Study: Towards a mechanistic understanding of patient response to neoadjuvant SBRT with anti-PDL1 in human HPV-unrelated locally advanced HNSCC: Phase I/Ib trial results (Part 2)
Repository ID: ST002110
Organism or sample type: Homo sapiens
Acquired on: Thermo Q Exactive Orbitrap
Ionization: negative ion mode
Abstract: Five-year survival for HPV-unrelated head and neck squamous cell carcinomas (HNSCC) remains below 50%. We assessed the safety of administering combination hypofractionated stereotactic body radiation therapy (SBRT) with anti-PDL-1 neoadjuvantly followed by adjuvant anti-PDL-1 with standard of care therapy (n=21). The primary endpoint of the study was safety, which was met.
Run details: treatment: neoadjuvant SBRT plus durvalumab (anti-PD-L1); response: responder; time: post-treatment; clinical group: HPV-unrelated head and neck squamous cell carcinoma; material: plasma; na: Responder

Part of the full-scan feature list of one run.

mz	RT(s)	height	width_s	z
163.839	92	1.1e4	15	-
144.019	92	4.9e3	7	-
201.076	94	4.4e3	4	-
114.029	95	9.1e3	50	-
266.834	95	7.1e3	44	-
105.959	95	6.4e3	10	-
118.028	95	6.4e3	13	-
90.970	95	6.0e3	16	-
192.077	95	5.5e3	6	-
165.931	95	4.7e3	3	-
391.021	96	5.4e3	4	-
145.014	96	4.3e3	5	-
162.019	96	3.9e3	5	-
143.007	96	3.8e3	5	-
118.965	97	1.9e4	21	-
106.013	97	8.5e3	21	-
117.044	97	6.1e3	19	-
209.067	97	4.8e3	5	-
176.949	98	1.0e4	49	-
190.928	98	8.3e3	10	-
176.969	98	6.5e3	39	-
134.046	98	5.2e3	22	-
146.996	98	4.9e3	4	-
232.921	98	4.7e3	4	-
83.049	98	4.4e3	5	-
152.045	98	3.5e4	52	-
210.900	98	7.0e3	42	-
204.943	98	5.0e3	2	-
182.988	98	4.5e3	4	-
100.003	99	7.0e4	55	-
88.002	99	5.4e4	52	-
117.018	99	3.0e4	25	-
91.002	99	2.1e4	17	-
69.016	99	1.7e4	11	-
100.963	99	1.7e4	6	-
182.056	99	1.1e4	50	-
214.948	99	9.3e3	6	-
130.956	99	9.2e3	6	-
116.042	99	7.8e3	36	-
114.988	99	5.9e3	7	-
